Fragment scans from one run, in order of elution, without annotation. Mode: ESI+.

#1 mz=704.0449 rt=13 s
226.9498 999
191.0739 238
158.9587 214
362.9281 201
90.9719 164
219.0755 146
362.8640 137
430.8271 83
430.8706 74
227.9407 51
216.9154 49
370.8806 45
288.9203 44
316.8814 44
327.0373 44
458.8676 44
586.9438 43
632.8539 42

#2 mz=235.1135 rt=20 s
110.0699 999
162.1000 149
207.1227 102
217.0998 92
93.0438 76
82.0516 69
111.0714 57
154.0734 55
83.0602 50
137.0658 45
121.0386 41

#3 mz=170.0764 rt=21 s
134.0584 999
124.0745 149
152.0690 125
135.0614 119
137.0459 67
106.0669 51
123.0644 44

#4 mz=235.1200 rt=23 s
110.0686 999
217.1018 157
162.1013 120
154.0666 104
93.0433 99
111.0688 63
138.0641 52
207.1241 47
149.0702 46
121.0395 43
83.0549 41
125.0707 41
218.1115 40

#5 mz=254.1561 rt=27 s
195.1103 999
167.1161 706
125.0685 296
194.1257 217
98.0585 147
196.1157 141
110.0678 93
166.1312 74
168.1185 69
122.0909 66

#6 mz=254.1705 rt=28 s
195.1089 999
167.1145 330
125.0666 242
196.1141 127
98.0569 106
254.1738 56
194.1317 44

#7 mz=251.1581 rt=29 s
195.1079 999
167.1133 298
125.0647 211
110.0676 167
98.0572 87
167.1514 77
110.0941 52
194.1216 47
178.1264 44

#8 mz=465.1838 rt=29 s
245.0809 999
127.0954 749
175.1003 700
134.0523 478
233.0915 287
217.0770 200
227.0638 196
203.0887 194
261.0979 158
263.0892 149
251.1424 145
247.1218 141
199.0648 113
104.0571 110
173.1266 110
187.0950 110
176.1005 107
166.0550 106

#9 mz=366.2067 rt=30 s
110.0731 999
166.0642 565
251.1533 556
235.1241 509
234.1265 442
178.1364 338
223.1581 335
156.0803 150
253.1339 129
111.0747 106
190.1392 85
138.0691 78
252.1579 72
167.0687 60
95.0604 48
224.1582 45
120.0849 44
110.1074 43

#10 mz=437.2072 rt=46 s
203.1026 999
136.0764 601
156.0768 501
110.0715 257
437.2136 216
207.1125 215
137.0803 62
204.1052 62

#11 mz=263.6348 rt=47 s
110.0704 999
227.1163 119
84.0437 101
111.0729 75
143.1163 49
166.0607 45
209.0999 42

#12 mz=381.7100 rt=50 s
136.0746 999
129.1022 517
215.1380 373
120.0795 285
119.0491 246
91.0533 178
181.0959 169
240.1348 135
130.0512 127
239.1460 122
276.1316 109
211.1170 102
156.0771 101
84.0432 100
241.0822 94
165.0975 85
147.0433 83
239.1161 82

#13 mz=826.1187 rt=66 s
622.0270 999
188.0696 380
623.0332 112
205.0978 80
189.0732 48

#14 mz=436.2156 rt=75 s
308.1598 999
391.1958 911
211.1041 479
419.1996 219
392.2042 190
290.1484 139
309.1682 125
266.1179 80
193.0945 76
138.0446 74
289.1587 70
212.1083 69
136.0743 65
420.2032 65
169.0546 64
139.0524 60
159.0826 59

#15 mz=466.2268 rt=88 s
421.2079 999
338.1656 955
241.1183 460
422.2102 218
449.2018 190
320.1536 170
339.1631 147
436.2135 125
450.2293 119
173.1304 118
391.1985 105
138.0565 100
266.0938 100
292.1677 91
223.0992 85
120.0790 78
239.1061 75
308.1727 75

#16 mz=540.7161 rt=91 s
201.1225 999
156.1033 202
262.0965 194
229.1117 194
185.0584 190
244.1236 136
245.0760 131
147.0718 129
130.0504 121
342.1495 118
227.0641 108
297.0554 104
141.0977 103
203.1016 100
286.1305 95
217.0890 94
444.1721 94
286.1124 93

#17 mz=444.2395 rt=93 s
244.1211 999
147.0742 679
245.1186 497
130.0504 213
173.1209 190
227.1018 187
148.0762 126
263.0981 106
102.0512 88
226.1138 87
244.0769 85
185.1468 82
130.0860 82
112.0453 81
199.0936 80
129.0607 70
201.1317 62
183.1313 61

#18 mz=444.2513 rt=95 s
244.1277 999
147.0774 655
245.1145 439
173.1293 363
130.0484 317
227.0993 311
174.1323 176
130.0182 106
136.0700 94
246.1372 93
86.1011 88
299.0823 83
199.1007 79
148.0759 71
245.0515 66
131.0116 62
84.0517 58
224.1020 57

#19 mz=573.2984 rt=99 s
227.1147 999
199.1084 429
187.1052 278
217.1351 203
330.1756 197
217.0905 192
216.1099 183
340.1785 182
228.1052 163
268.0955 159
228.1430 141
428.2064 128
573.2966 127
455.2368 124
200.1106 109
312.1801 98
340.1344 96
234.0844 86

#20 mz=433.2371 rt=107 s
433.2428 999
336.1901 745
239.1328 233
138.0502 172
235.1069 152
337.1912 145
389.2432 125
237.1184 114
336.1164 87
173.1350 84
240.1417 80
140.0629 76
169.0967 73
318.1761 69
129.1049 65
424.7064 65
390.1729 61
219.1302 59

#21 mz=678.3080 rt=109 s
244.1398 999
322.1134 854
435.2183 754
417.2067 666
304.1129 650
235.0854 574
407.2190 520
417.1510 374
322.0757 332
389.1907 301
332.1553 261
435.1519 243
436.2202 235
244.0880 222
357.2258 212
418.1817 210
389.2193 204
147.0824 186

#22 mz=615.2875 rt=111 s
247.1116 999
240.1380 176
129.1023 157
369.1737 154
248.1166 129
351.1656 112
150.0589 110
209.0938 99
222.1267 79
222.1099 77
181.0970 61
249.1097 54
323.1655 45
286.1389 43
376.1670 41

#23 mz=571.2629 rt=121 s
187.1095 999
268.0996 550
286.0958 237
367.1519 185
258.1115 143
240.1038 118
339.1530 114
385.1498 109
185.0567 105
188.1125 100
428.2350 88
368.1584 87
213.1197 81
269.0996 80
155.0845 68
187.0676 66
259.1215 56
141.1056 53

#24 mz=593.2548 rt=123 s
593.2586 999
110.0737 190
332.1387 142
522.2066 138
522.2781 128
523.2324 84
432.2445 83
443.0514 82
591.2648 82
352.1397 80
424.7175 80
376.1797 78
185.0886 76
591.3057 75
227.0730 71
471.2810 71
201.1210 66
223.1566 66

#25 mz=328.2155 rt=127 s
116.0674 999
185.1603 658
86.0933 491
229.1482 97
213.1524 86
110.0679 60
117.0695 56
109.0649 47
84.0746 46
157.0391 46
87.0963 41

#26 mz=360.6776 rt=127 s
110.0681 999
129.0997 842
176.1143 441
116.0660 411
226.1171 405
235.1113 297
166.0589 292
244.1271 269
234.1176 244
84.0779 166
102.1071 161
223.1551 160
207.1457 153
224.1711 151
337.1392 150
351.2649 136
156.0695 134
355.1546 116

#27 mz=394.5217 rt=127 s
223.1555 999
110.0685 642
361.1909 428
251.1372 375
178.1264 298
84.0515 237
217.0988 207
130.0504 203
129.0979 185
240.1430 185
199.0664 169
139.0944 165
254.1107 164
84.0697 157
148.0616 140
239.1389 127
240.1155 116
379.2108 111

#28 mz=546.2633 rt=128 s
187.0730 999
300.1542 932
247.1294 739
159.0744 492
86.0946 291
148.0587 241
141.0665 239
301.1577 202
185.1624 193
272.1613 182
213.1530 130
272.1370 120
244.1296 102
248.1346 101
399.2384 89
186.1607 86
399.1592 86
188.0741 84

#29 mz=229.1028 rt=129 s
125.0634 999
181.0912 403
153.0955 214
126.0708 103
182.0871 67
126.0565 66
154.0963 66
143.0686 61
84.0765 56
158.0887 42
84.0288 40
181.0003 40

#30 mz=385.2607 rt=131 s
183.1558 999
286.1938 868
183.1365 861
189.1417 474
189.1097 445
211.1469 317
197.1342 288
287.1946 236
169.0948 225
169.1344 224
169.1538 180
197.1026 173
286.1045 146
190.1287 129
268.1414 115
183.0997 111
229.1495 90
182.0631 88

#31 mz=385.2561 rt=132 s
183.1442 999
286.1834 603
211.1426 519
189.1239 226
169.1352 193
287.1715 166
197.1369 155
197.1108 143
212.1417 111
184.1452 84
229.1570 83
86.0932 82
183.2040 78
189.0851 76
310.2328 69
385.2605 64
242.1315 54
141.1639 53

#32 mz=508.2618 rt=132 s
110.0744 999
227.1160 427
391.2174 195
419.2021 152
209.1083 131
373.2195 77
138.0790 72
156.0748 72
214.1136 71
130.0538 71
181.1178 65
262.1611 64
187.0797 62
265.0865 61
86.0980 57
111.0701 57
157.0689 57
391.2674 57

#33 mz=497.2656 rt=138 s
230.1137 999
155.0819 225
231.1180 177
213.0904 127
127.0890 127
240.1658 64
250.1503 59
133.0546 44

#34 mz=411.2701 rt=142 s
213.1214 999
214.1166 180
116.0680 173
171.1489 130

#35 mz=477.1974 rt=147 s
378.1226 999
237.1160 434
263.0548 286
281.0665 199
215.1337 179
379.1220 168
235.0674 112
238.1211 97
249.0877 75
138.0472 75
282.0661 67
237.1733 52
360.1015 49
380.1117 48
378.2115 40

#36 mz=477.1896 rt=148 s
378.1332 999
237.1207 769
263.0659 353
281.0692 319
235.0729 268
379.1485 176
215.1277 170
379.1317 159
138.0494 145
360.0951 107
249.0897 83
238.1310 79
138.0716 73
139.0523 71
447.1493 71
217.0536 64
239.1398 60
236.0570 59

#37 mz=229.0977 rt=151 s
181.0994 999
125.0721 466
182.1071 180
153.1077 96

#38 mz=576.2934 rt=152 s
217.1150 999
314.1679 998
266.1198 450
235.1218 438
315.1594 408
363.1653 344
314.6590 337
428.2122 267
155.0947 229
573.2967 194
249.1040 191
120.0753 185
331.1577 183
235.0881 181
110.0650 166
218.1122 162
500.2445 114
245.1281 112

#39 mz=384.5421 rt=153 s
110.0738 999
266.1224 799
155.0892 439
235.1137 418
363.1675 344
249.0903 300
259.1313 292
217.1099 263
237.1174 229
207.1240 184
315.1435 180
267.1127 168
208.1098 162
101.0659 138
181.0968 127
166.0623 122
364.1831 106
363.2186 102

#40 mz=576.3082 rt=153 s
217.1177 999
314.1640 935
235.1177 460
266.1188 439
363.1714 392
315.1696 302
110.0695 206
500.2231 169
155.0897 168
428.2111 158
249.0948 154
259.1358 152
331.1591 123
573.2988 102
419.7010 98
405.7112 92
419.7343 91
195.1115 90

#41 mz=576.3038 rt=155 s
314.1702 999
217.1172 777
266.1217 360
235.1152 353
363.1730 315
110.0687 209
315.1628 202
428.2118 185
155.0918 177
259.1319 159
500.2374 140
419.7218 125
576.3035 123
573.3124 119
331.1596 103
405.7223 101
420.2263 95
218.1217 94

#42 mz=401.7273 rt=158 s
244.1293 999
147.0756 683
136.0763 564
129.1026 500
181.1335 484
233.1277 481
299.2047 435
130.0487 426
281.1962 402
183.1466 321
84.0827 278
227.1038 250
247.1409 214
182.1290 208
261.1207 180
155.1187 179
396.2551 177
200.1399 160

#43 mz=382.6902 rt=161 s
110.0695 999
266.1246 766
155.0916 522
235.1155 379
363.1713 296
259.1371 285
217.1195 282
207.1243 251
249.0927 244
315.1539 203
244.1676 201
237.1258 178
195.0782 155
221.1087 146
208.1125 143
345.1732 137
328.1438 132
300.1426 117

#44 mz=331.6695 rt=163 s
221.1030 999
249.0998 887
306.1215 636
110.0706 238
219.1343 195
176.0840 191
148.0811 142
222.1056 140
129.1021 130
223.0868 129
250.1029 121
204.0780 121
166.0606 113
278.1294 111
120.0863 105
187.1303 97
231.0824 96
177.0867 95

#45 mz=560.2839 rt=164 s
217.1174 999
231.0976 559
203.1005 343
218.1211 137
199.1060 100
168.0698 58
185.0963 46

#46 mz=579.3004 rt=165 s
217.1177 999
314.1657 240
315.1706 114
218.1216 106
266.1263 104
337.1478 95
226.1184 89
209.0963 82
235.1349 79
235.1196 78
363.1735 73
354.2041 72
314.6627 72
110.0695 72
199.1177 65
129.1085 59
243.1456 56
469.2078 49

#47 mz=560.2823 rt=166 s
217.1185 999
231.0966 506
203.1027 382
218.1225 124
232.1010 63
330.2029 61

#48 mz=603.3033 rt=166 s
244.1275 999
603.3095 209
197.1268 186
245.1322 127
169.1302 113
147.0737 102
407.1916 95
233.1234 82
261.1223 58
136.0715 57
360.1884 51
504.2469 47
227.0983 41

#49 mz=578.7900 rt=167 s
217.1296 999
314.1906 376
314.1429 190
266.1360 154
218.1292 152
314.1081 149
209.1058 145
363.2079 133
354.2004 130
469.2377 126
266.1008 121
235.1347 120
235.1104 113
337.1661 108
129.1057 107
110.0768 104
314.6619 97
429.2493 97

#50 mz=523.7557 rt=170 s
217.1164 999
129.1011 404
133.0565 280
314.1644 274
394.1546 248
227.1192 247
244.1327 236
110.0705 233
244.0986 186
490.2789 168
218.1230 165
376.1431 146
309.1537 125
355.1595 120
84.0804 113
244.1702 110
245.1074 103
456.2070 99

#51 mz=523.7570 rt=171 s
394.1585 999
217.1176 821
227.1098 629
110.0730 613
314.1624 315
348.1563 279
376.1399 263
170.0467 262
129.1033 253
133.0564 224
216.0994 208
245.1098 196
436.1830 195
201.1232 154
395.1487 146
209.1076 137
241.0795 137
86.0983 135

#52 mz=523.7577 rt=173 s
245.1161 999
217.1211 670
129.1025 402
110.0697 381
201.1263 368
229.1241 350
227.1146 275
244.1301 245
394.1579 154
102.0513 146
244.0879 140
443.2107 140
231.0923 136
199.1071 127
436.1803 117
259.0962 112
314.1794 112
358.1578 112

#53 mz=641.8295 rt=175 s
314.1725 999
217.1177 626
397.1743 300
269.1072 284
363.1875 250
235.1189 215
315.1728 205
380.1721 181
573.3242 117
641.8216 114
218.1228 112
485.2330 110
266.1208 98
380.6887 97
195.1094 93
631.2865 91
207.1212 80
213.1122 79

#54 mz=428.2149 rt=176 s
269.1069 999
110.0704 812
397.1631 687
380.1678 675
217.1156 538
302.1438 464
166.0594 433
363.1785 409
183.1458 348
155.0921 344
235.1180 334
207.1223 308
380.6655 307
266.1245 302
101.0709 267
324.6523 260
241.1107 198
294.1153 179

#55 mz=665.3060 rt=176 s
203.0980 999
229.1097 751
300.1665 634
621.9843 231
622.0529 218
136.0724 217
435.2293 178
201.1175 164
207.1029 151
204.1201 111
463.2392 109
204.0798 108
366.1698 105
301.1591 104
301.1402 96
230.1079 86
301.1861 85
621.8834 80

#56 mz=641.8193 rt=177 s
314.1719 999
217.1182 660
397.1637 390
269.0995 321
380.1468 236
235.1168 208
380.1724 203
315.1669 191
363.1751 176
391.1639 141
573.3195 130
266.1118 130
252.0907 121
166.0615 115
110.0716 106
212.0976 104
213.1239 103
324.6646 103

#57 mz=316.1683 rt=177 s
272.1352 999
183.1248 249
200.1522 185
213.0865 182
112.0881 180
273.1388 164
255.1103 131
227.1178 126
195.0794 124
229.1573 62
141.1045 62
272.0589 47
212.1056 46
157.1071 44
140.0780 43

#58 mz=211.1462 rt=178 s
154.0750 999
138.1330 785
183.1490 545
98.0635 350
153.0700 259
155.1593 225
155.0894 162
126.0820 151
153.0402 129
98.0428 119
112.0293 105
184.1522 102
114.1015 89
166.1152 86
110.0816 85
109.0803 84
185.0713 81
86.0959 75

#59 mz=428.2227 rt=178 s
269.1062 999
110.0722 799
266.1228 684
217.1180 587
397.1663 549
363.1775 506
302.1440 433
380.1688 380
166.0614 346
183.1478 326
207.1242 271
235.1191 270
259.1335 258
324.6521 239
155.0911 220
296.1655 195
252.0797 189
104.0535 184

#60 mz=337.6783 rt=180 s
244.1311 999
147.0766 552
143.1180 522
233.1328 478
136.0766 376
130.0510 360
227.1057 194
261.1234 127
234.1337 114
245.1315 70
148.0863 53
91.0567 51
119.0532 50

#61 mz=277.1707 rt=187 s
183.1450 999
211.1406 786
169.1234 679
130.0530 657
147.0725 405
227.1006 401
244.1400 372
98.0489 338
84.0360 247
86.0955 215
194.1093 210
197.1145 201
211.1809 193
183.2009 190
212.1525 171
169.0890 161
211.2078 160
115.0913 138

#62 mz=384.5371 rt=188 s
215.1425 999
155.0929 800
110.0666 713
266.1396 579
229.1626 446
155.0672 420
217.1183 374
127.0921 352
314.6624 352
249.1142 313
235.1272 312
272.1457 311
272.1736 295
127.0733 284
363.1969 256
315.1500 244
207.1401 220
183.1398 218

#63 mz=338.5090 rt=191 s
110.0738 999
244.1694 634
147.1160 266
244.1427 255
130.0849 183
84.0864 167
129.1049 167
120.0861 161
227.1104 154
240.1193 145
244.1133 143
147.0714 140
129.0856 128
211.1283 126
226.1204 125
231.1238 118
226.1683 116
248.1646 112

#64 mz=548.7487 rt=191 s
229.1546 999
245.0779 256
241.0844 223
213.0908 222
226.0793 210
243.1102 194
110.0719 187
351.1340 183
258.1071 177
244.0916 168
147.0789 166
235.1146 165
84.0462 163
195.0751 160
230.1563 155
129.1052 149
102.0557 147
129.0686 146

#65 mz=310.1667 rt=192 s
244.1623 999
217.1308 438
120.0754 406
147.1134 365
130.0810 322
104.0528 216
129.0981 184
300.1844 155
245.1708 138
209.1258 133
245.1259 123
226.1544 119
300.1638 118
84.0781 100
227.1433 99
228.1058 95
103.0528 88
206.1040 82

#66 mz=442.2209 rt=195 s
110.0681 999
102.0527 527
235.1095 484
116.0656 445
203.0917 396
227.0572 374
129.0980 341
235.1358 333
217.0736 305
182.0613 300
245.0946 299
129.1177 298
253.1209 281
226.1181 278
227.0842 276
197.1272 272
244.1231 267
245.0714 264

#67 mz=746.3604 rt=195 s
746.3682 999
244.1788 460
682.3771 438
217.1428 306
244.1288 228
217.1700 225
488.3095 203
682.2736 178
217.1021 176
683.3564 174
683.4164 139
244.1021 122
218.1452 99
683.2997 96
245.1595 92
682.1848 91
489.2857 81
245.1243 78

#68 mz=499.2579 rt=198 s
474.2085 999
217.1173 854
314.1711 573
346.1503 573
363.1766 539
446.2126 288
191.0816 208
475.2123 202
181.0962 160
155.0939 148
266.1241 144
110.0724 124
318.1591 119
296.1593 94
218.1213 93
347.1592 92
199.1072 90
315.1708 78

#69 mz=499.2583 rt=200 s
474.2095 999
217.1183 991
346.1510 596
363.1758 582
314.1716 429
191.0798 263
446.2142 259
475.2105 229
110.0701 226
266.1234 204
347.1548 155
181.0963 152
318.1563 146
364.1789 135
155.0919 125
209.0933 103
315.1724 102
218.1215 87

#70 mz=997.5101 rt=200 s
997.5244 999
684.3561 681
474.2109 436
685.3630 278
314.1728 210
656.3493 122
571.2670 92
346.1553 89
446.2153 84
475.2190 76
363.1748 75
524.3108 61
315.1713 44
686.3663 42
657.3600 41
476.2638 37
789.4449 36
781.4204 35

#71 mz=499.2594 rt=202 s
217.1162 999
474.2077 940
314.1679 638
346.1472 593
363.1758 455
446.2096 368
191.0797 272
110.0717 247
181.0927 246
475.2188 212
129.1035 185
227.1054 149
266.1254 148
195.1125 145
347.1546 142
215.1358 139
300.1449 135
364.1794 121

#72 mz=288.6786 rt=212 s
110.0709 999
178.1351 514
223.1551 469
251.1488 170
116.0719 113
206.1360 107
95.0602 95
224.1644 69
179.1337 56
86.0996 47
179.1144 47
252.1601 45
166.0460 43
111.0739 40

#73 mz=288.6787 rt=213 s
110.0729 999
178.1348 493
223.1528 437
116.0730 175
251.1467 132
224.1547 89
111.0747 78
93.0434 65
179.1409 64
155.0957 46
234.1283 42
206.1291 42

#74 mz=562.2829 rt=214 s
229.1512 999
185.0904 188
230.1543 132
203.1004 110
360.1916 97
175.1040 79
104.0538 70
316.1301 43

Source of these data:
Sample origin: Staphylococcus aureus
MS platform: impact
Sample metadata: time: 1.50 h; medium: RPMI + 10% LB; method: positive polarity, MS2; strain: D712
Data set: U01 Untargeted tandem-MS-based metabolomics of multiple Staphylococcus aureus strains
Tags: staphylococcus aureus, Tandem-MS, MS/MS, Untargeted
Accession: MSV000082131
